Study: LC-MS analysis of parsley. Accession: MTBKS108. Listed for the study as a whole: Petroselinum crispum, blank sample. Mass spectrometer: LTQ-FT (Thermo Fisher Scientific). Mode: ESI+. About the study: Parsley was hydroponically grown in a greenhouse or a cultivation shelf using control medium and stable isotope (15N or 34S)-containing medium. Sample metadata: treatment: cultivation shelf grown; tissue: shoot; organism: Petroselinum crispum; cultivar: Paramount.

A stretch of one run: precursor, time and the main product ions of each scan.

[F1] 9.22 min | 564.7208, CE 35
370.1136  36; 410.0811  43; 417.9167  9; 435.3714  12; 483.4100  9; 484.9313  12; 500.2361  34; 518.9418  60
519.5950  93; 527.2707  9; 528.5352  11; 543.5966  100; 545.6287  18; 549.7380  61; 558.9962  55

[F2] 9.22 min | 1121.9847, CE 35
430.4826  3; 642.2739  3; 678.1354  6; 758.3274  2; 778.0952  14; 778.9496  7; 790.2184  6; 877.9703  24
879.0780  3; 890.0526  31; 990.1473  100; 991.0623  12

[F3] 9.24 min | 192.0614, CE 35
109.0258  2; 118.8815  8; 135.0011  5; 136.1272  5; 145.9642  5; 148.0534  3; 149.9131  5; 150.9553  100
156.1405  4; 159.8979  4; 169.0679  4; 170.8324  8; 174.0539  29; 176.9123  19; 179.9648  13; 184.2041  4

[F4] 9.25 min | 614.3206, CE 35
260.1526  7; 385.0670  3; 467.9969  17; 484.3491  23; 488.0697  5; 490.2189  3; 499.0777  8; 499.9564  41
512.9173  14; 557.8218  22; 568.0670  100; 569.3782  48; 571.3226  29; 572.1432  9; 583.9440  11; 585.6263  5
586.9958  15; 596.0112  22; 597.2095  7; 600.4489  27; 605.2488  19

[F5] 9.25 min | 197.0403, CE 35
104.9214  11; 118.9882  3; 123.0823  3; 135.1142  13; 139.1169  7; 141.0303  7; 150.9821  100; 153.0869  2
156.0744  17; 168.8078  3; 174.0603  3; 175.8714  6; 176.7941  6; 179.0049  21; 184.8906  5

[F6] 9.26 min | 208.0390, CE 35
82.0440  2; 98.0658  4; 101.9921  2; 134.0412  6; 138.1122  35; 146.0132  5; 148.0550  5; 151.1273  28
152.1599  19; 162.0491  19; 163.2042  2; 163.9394  4; 167.0019  100; 180.1534  14; 183.8311  3; 185.0253  32
187.2027  35; 190.1000  21; 191.0669  3; 193.9526  5; 195.9412  6; 199.1120  11

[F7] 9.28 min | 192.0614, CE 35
105.1045  3; 119.1072  7; 136.1019  5; 146.1048  2; 148.1381  4; 150.8909  100; 156.1054  45; 164.0970  18
169.0424  8; 173.9089  20; 176.9928  19

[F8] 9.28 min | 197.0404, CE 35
104.8769  15; 107.1176  3; 113.0759  2; 119.0598  5; 123.1214  3; 135.0755  9; 138.0412  7; 138.9677  13
140.0620  4; 141.1613  3; 150.9934  100; 152.8917  5; 155.0749  6; 155.9376  39; 161.0183  5; 168.9751  5
174.0254  5; 175.9099  17; 176.8061  4; 179.0771  30

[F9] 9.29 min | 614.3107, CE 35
401.1949  2; 478.8908  5; 483.4814  2; 498.9888  7; 499.9857  14; 500.8868  3; 517.8210  5; 528.0909  5
542.0385  3; 567.8460  100; 568.9051  28; 583.6352  7; 585.1522  50; 586.0482  13; 586.7932  13; 587.9880  3
590.1557  9; 591.0229  3; 596.0627  7

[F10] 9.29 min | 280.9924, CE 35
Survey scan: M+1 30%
236.9945  5; 239.8622  100; 253.2892  4; 260.0302  5; 262.1158  2; 263.1050  8; 265.0313  4

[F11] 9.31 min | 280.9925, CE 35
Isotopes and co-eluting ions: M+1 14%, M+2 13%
221.1095  2; 223.8511  5; 235.1888  2; 237.0724  2; 239.8593  100; 243.2475  2; 253.0117  4; 257.2285  3
257.9076  3; 262.9775  13; 265.0845  4

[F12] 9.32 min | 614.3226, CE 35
402.9314  3; 457.0042  3; 499.0329  7; 500.9726  4; 516.9210  7; 539.8321  7; 553.8046  6; 556.5446  6
567.2605  12; 568.0723  100; 568.9538  25; 570.0152  4; 585.1859  52; 585.8469  31; 586.6373  10; 591.1514  7
593.9262  7; 596.1175  11; 599.7542  3; 605.0286  4; 608.5189  4; 610.6645  5

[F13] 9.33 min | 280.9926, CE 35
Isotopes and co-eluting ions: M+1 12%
235.1240  2; 236.9972  3; 239.8891  100; 253.0944  2; 256.8719  3; 257.7225  7; 263.2379  3; 265.1731  4

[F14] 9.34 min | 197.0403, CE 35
95.0673  2; 105.0786  11; 112.1277  3; 134.9687  4; 139.1055  2; 140.8370  3; 151.0273  10; 152.9604  17
154.9396  15; 155.9348  100; 164.9738  3; 167.9788  4; 169.1492  8; 172.8425  6; 174.0522  19; 176.9744  5
178.9988  17; 184.9422  3

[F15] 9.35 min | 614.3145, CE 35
499.0127  3; 500.0087  6; 566.2184  2; 567.9979  100; 568.9053  16; 572.9175  3; 584.6007  8; 585.3883  36
586.4271  11; 587.4069  2

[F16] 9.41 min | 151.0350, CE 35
109.9014  100; 127.9247  6

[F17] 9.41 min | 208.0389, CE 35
138.1783  38; 138.8461  8; 140.1817  11; 164.0557  19; 165.9839  11; 167.0338  100; 178.1603  10; 178.8807  14
180.0755  33; 181.8439  19; 185.0855  26; 186.9103  18; 190.1028  5; 192.1738  5; 192.9313  25

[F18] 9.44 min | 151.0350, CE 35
109.9885  100; 127.8925  6

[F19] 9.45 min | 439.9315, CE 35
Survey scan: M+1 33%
199.0422  2; 324.9774  3; 326.0891  3; 327.0139  3; 393.1708  2; 394.1318  2; 398.9643  100; 414.8317  2
415.8050  7; 419.1281  4; 426.9884  2

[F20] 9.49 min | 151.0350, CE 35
109.9007  100; 127.8978  6

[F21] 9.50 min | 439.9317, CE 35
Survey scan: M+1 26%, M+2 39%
198.9392  5; 223.9999  3; 239.9332  4; 325.0440  7; 326.0134  5; 326.9236  2; 384.1229  2; 393.2911  5
394.0871  2; 397.4803  3; 398.8960  100; 411.0791  7; 412.0924  3; 413.1109  3; 415.4294  5; 416.2943  9
418.7163  4; 422.1127  4; 427.0163  6; 428.0721  3

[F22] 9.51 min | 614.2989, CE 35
500.0400  3; 567.8618  100; 568.9449  5; 584.3875  4; 585.2617  42; 586.8325  3

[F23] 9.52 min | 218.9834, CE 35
172.9862  5; 200.8742  100

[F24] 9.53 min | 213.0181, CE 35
97.9794  7; 127.0218  10; 129.8458  3; 139.8682  8; 155.0218  24; 156.8312  4; 167.1572  6; 167.8629  3
169.0792  51; 169.8581  99; 171.1957  5; 172.0747  3; 172.8540  5; 183.0693  12; 184.9129  10; 185.8356  33
190.0515  4; 194.9881  100; 200.8744  9; 204.2174  3

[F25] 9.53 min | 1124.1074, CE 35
413.0437  6; 626.9178  16; 779.2587  19; 782.0428  19; 792.1577  9; 879.0951  15; 880.4569  18; 891.0594  15
901.9634  18; 992.1403  100; 993.0197  30; 1009.1141  59; 1009.9839  46

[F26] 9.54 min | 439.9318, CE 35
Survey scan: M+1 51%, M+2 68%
198.9594  15; 223.9074  5; 239.8018  12; 323.2274  4; 325.0267  18; 326.0272  16; 326.9709  10; 342.8942  6
365.8865  4; 393.0933  7; 394.1475  6; 396.0272  4; 398.8970  100; 410.8512  13; 411.9252  6; 413.9563  3
415.3786  5; 416.2516  9; 418.8965  8; 422.0094  5; 426.9361  5; 428.1732  10

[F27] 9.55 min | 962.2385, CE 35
463.8577  8; 582.9969  74; 639.7217  59; 688.2657  48; 718.7714  52; 771.1137  12; 815.8538  62; 817.0552  30
825.8738  16; 848.5900  100; 866.8569  17; 902.0744  18; 902.8682  34; 915.2217  66; 915.9850  29; 934.7990  22
938.7100  40; 946.5288  22

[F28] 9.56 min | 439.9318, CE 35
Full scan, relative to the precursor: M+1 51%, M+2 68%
183.1030  13; 199.0207  30; 223.9377  11; 239.8604  33; 241.8666  19; 325.0291  19; 326.1095  25; 326.9830  100
328.1269  21; 337.3572  12; 368.8190  11; 385.2060  11; 394.0840  18; 395.1496  35; 396.9114  15; 399.0330  37
400.0131  46; 411.0938  20; 413.1797  20; 422.9030  90; 426.9217  24; 428.6889  45

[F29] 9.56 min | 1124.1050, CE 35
773.7778  29; 780.0982  9; 892.2479  48; 895.6016  19; 990.6243  55; 991.4382  9; 992.4896  47; 993.2002  100
1069.6715  65; 1101.0977  55

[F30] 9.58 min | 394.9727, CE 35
198.8189  12; 223.2384  13; 241.8816  11; 279.2377  37; 280.0971  29; 281.0724  100; 299.0423  12; 322.1701  13
337.1113  29; 338.3380  48; 339.1818  14; 350.9590  99; 353.1563  55; 354.0479  51; 367.0692  65; 373.7009  29
376.1466  22; 377.0216  39; 382.0501  17; 383.0709  24; 385.1522  15; 385.8675  21

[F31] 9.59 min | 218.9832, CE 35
173.0552  8; 200.8463  100

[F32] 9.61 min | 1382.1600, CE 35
1150.2200  39; 1267.7772  100; 1335.3743  24

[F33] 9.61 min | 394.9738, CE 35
198.9062  23; 256.9990  19; 279.3086  52; 280.1381  20; 281.0348  92; 299.1155  30; 320.8817  63; 337.0753  44
339.1597  34; 340.0944  21; 347.1961  21; 348.1518  67; 349.1784  27; 351.1579  100; 352.2495  19; 353.3532  93
354.8288  29; 359.1816  26; 366.8475  42; 373.7914  38; 376.9711  62; 382.7764  45

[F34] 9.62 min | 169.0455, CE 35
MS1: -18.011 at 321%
128.0183  100; 145.9172  7

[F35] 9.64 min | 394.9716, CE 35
200.8234  15; 279.2465  32; 280.3525  54; 280.9850  74; 299.0312  22; 321.0630  35; 321.9602  31; 337.1053  48
338.0358  28; 345.0768  13; 348.8040  34; 350.9665  84; 353.1962  100; 354.3145  12; 355.9836  13; 359.0583  15
367.1625  48; 370.8226  23; 377.0369  73; 378.2470  24; 385.0059  23; 390.9125  24

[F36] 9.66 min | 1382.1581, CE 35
916.8291  18; 1127.5000  52; 1161.2136  17; 1265.7666  69; 1267.4817  100; 1287.6340  62

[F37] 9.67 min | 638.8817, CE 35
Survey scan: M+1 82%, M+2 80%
411.0502  6; 524.9216  100

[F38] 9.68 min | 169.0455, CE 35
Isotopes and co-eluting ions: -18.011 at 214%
127.9951  100; 145.9123  8

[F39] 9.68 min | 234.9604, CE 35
85.0547  5; 106.0482  3; 130.8621  2; 131.8727  4; 147.0673  5; 149.1166  4; 173.0373  6; 179.0598  100
182.9862  10; 187.0126  2; 189.1966  40; 191.1071  16; 198.1217  15; 207.1085  6; 208.8303  12; 217.0703  95
219.2701  8; 220.9872  12; 222.8807  14; 225.0399  2; 227.1662  8

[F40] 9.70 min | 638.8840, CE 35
410.9648  7; 524.8845  100

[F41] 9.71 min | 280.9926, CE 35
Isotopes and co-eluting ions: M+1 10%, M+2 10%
137.1309  3; 171.1273  3; 180.1906  20; 180.9162  6; 208.9109  4; 225.0281  13; 225.9860  8; 227.0387  5
236.8479  38; 237.9791  3; 239.0107  15; 240.0833  4; 241.0972  13; 242.0344  100; 244.7309  3; 253.7399  3
255.0297  29; 256.0359  7; 258.8495  4; 265.1922  24; 273.2110  6; 273.8112  4

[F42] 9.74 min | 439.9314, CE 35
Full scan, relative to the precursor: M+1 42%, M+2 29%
183.0626  9; 198.9555  14; 200.2232  11; 215.0043  14; 223.9765  14; 241.0232  12; 310.3195  12; 324.9604  29
325.9313  38; 326.9135  100; 327.8945  18; 342.8963  14; 344.9594  17; 366.9310  11; 367.9910  9; 369.0259  9
394.9409  26; 398.9645  48; 412.9549  12; 417.4744  9; 423.0789  22; 427.0184  9

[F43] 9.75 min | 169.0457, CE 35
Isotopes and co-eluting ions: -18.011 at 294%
127.9608  100; 145.9139  7

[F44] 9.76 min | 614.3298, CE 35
214.9125  6; 498.9283  3; 500.0770  6; 501.0272  5; 540.0020  3; 556.9844  4; 558.0608  2; 559.1237  3
566.6401  3; 567.8362  100; 569.0558  11; 572.9888  2; 584.2283  10; 584.8798  14; 585.5144  29; 586.4930  8
587.4590  2

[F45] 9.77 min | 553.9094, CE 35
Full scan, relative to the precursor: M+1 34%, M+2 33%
198.9726  3; 437.2708  3; 439.0878  48; 440.0096  19; 441.0004  18; 456.4672  4; 457.0844  4; 457.9619  5
459.0001  7; 478.9847  3; 479.8461  10; 481.0182  13; 498.0727  4; 506.9068  82; 507.9476  100; 509.0446  8
518.8426  4; 524.9168  27; 526.0109  83; 526.9875  7; 535.8736  3; 539.9733  3

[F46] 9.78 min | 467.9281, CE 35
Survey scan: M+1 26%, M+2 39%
337.0477  4; 337.9979  11; 339.0385  4; 352.9757  90; 354.0241  100; 354.9536  34; 355.9074  4; 370.8187  38
371.8550  42; 372.8122  14; 389.3658  3; 394.0308  2

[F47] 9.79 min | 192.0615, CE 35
105.0155  19; 127.0156  19; 145.8865  11; 148.1247  11; 151.0413  49; 156.1812  15; 164.1745  25; 164.8680  9
166.1359  20; 171.0987  100; 173.9614  29; 174.9700  5; 182.8174  59

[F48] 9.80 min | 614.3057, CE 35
214.8395  5; 498.2307  2; 499.0452  4; 500.0674  8; 500.9962  4; 539.9003  4; 540.9772  3; 557.0252  7
567.9557  100; 569.0372  8; 572.8256  3; 585.1436  40; 586.0193  10; 586.8472  6; 587.9255  2

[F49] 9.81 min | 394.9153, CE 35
199.0012  16; 238.9189  17; 279.1677  46; 280.2184  28; 281.0921  100; 320.9784  40; 322.9504  19; 337.2615  15
338.1682  19; 339.0483  22; 347.9082  20; 349.3293  34; 350.9025  94; 353.2661  63; 366.8454  42; 368.0902  24
369.0815  15; 371.1616  46; 377.1383  42; 378.2924  15; 384.7058  17; 386.0154  20

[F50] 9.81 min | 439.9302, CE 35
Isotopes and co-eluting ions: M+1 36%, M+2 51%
198.9628  10; 199.9299  10; 239.7257  9; 296.8851  8; 311.0598  12; 324.9001  29; 325.9574  23; 326.9495  100
328.0715  16; 344.8448  21; 367.0467  11; 367.9712  6; 368.9889  6; 394.9066  11; 396.9825  12; 399.0435  42
410.9193  6; 412.4297  14; 413.1397  11; 423.0683  16; 427.4100  8; 429.0126  13

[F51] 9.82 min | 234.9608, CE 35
163.0725  5; 179.1562  100; 189.0406  19; 191.0164  8; 205.0853  4; 206.9089  4; 217.1175  27; 218.2049  8
220.9266  4; 224.9567  4

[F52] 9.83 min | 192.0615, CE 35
84.9800  10; 146.1469  10; 148.0837  16; 150.1201  5; 151.0023  35; 156.1935  27; 156.9182  13; 163.9764  100
169.1962  5; 180.1970  7; 181.2069  12

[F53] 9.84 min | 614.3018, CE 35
214.9027  9; 468.9997  2; 485.0760  2; 499.0037  4; 500.0670  5; 501.0801  8; 518.0428  2; 539.9688  4
541.0766  4; 556.9361  10; 557.9880  2; 567.9094  100; 569.0552  11; 572.7220  3; 582.9021  2; 584.5113  14
585.3834  39; 586.9319  6

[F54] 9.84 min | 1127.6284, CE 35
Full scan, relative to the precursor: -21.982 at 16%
639.0246  7; 655.7841  3; 671.2535  3; 768.6830  8; 785.0350  11; 785.9784  3; 846.0706  3; 883.4854  5
898.7101  100; 899.8749  15; 1012.7036  70; 1013.8175  31; 1047.7217  3; 1111.2820  6; 1111.9171  3

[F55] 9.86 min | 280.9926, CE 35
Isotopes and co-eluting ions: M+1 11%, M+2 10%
224.0509  3; 239.9596  100; 251.0784  2; 253.0194  5; 262.9822  7

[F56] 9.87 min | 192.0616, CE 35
127.9501  10; 128.8333  12; 146.9340  13; 150.9667  45; 164.0802  100; 173.1133  5

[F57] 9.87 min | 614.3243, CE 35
214.9157  5; 458.9792  3; 469.0211  4; 484.3516  3; 484.9613  4; 498.8069  7; 499.9742  10; 500.9667  6
516.1337  3; 539.9984  5; 541.0916  6; 557.0059  10; 558.0175  4; 559.0236  2; 567.8962  100; 568.9796  12
572.9511  7; 584.4682  16; 585.4582  44; 586.5664  12

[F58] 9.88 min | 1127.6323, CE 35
671.8975  4; 685.1949  4; 754.1385  2; 768.9482  5; 784.6810  6; 833.7311  3; 882.7544  8; 898.9093  70
899.8442  27; 1012.7637  100; 1013.8762  10; 1060.5717  5

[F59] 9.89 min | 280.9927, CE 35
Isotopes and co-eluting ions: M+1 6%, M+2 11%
239.7813  100

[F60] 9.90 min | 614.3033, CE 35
214.9122  11; 469.1478  6; 483.9484  4; 485.0779  4; 498.1373  3; 500.1436  12; 501.0223  5; 517.9614  3
539.9638  3; 540.9410  7; 541.9018  4; 556.9481  16; 558.1461  3; 559.0592  3; 567.8635  100; 569.0690  12
572.7554  5; 584.6721  14; 585.5212  47; 586.8083  9; 588.8745  3; 592.1885  4

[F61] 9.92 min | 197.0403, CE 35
105.1328  5; 137.9845  2; 139.0937  6; 151.0337  49; 152.9623  19; 154.0743  3; 155.9692  100; 161.0026  2
168.1135  5; 169.0278  8; 173.2005  4; 173.8264  20; 175.8046  13; 179.0069  14; 186.0924  6

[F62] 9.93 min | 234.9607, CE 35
123.1668  3; 125.1080  2; 179.1072  100; 189.0431  22; 190.9391  4; 194.1712  3; 199.8998  3; 200.9166  3
207.1134  10; 212.9557  2; 217.1505  38; 218.1732  7

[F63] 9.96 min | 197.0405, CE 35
84.8878  13; 139.0491  6; 140.1189  2; 151.0158  34; 152.9361  22; 154.9355  5; 155.9729  100; 167.0148  3
169.1266  7; 173.9324  23; 177.0630  3; 179.0836  4; 182.9784  5; 185.9404  2; 187.0641  2; 192.0748  4
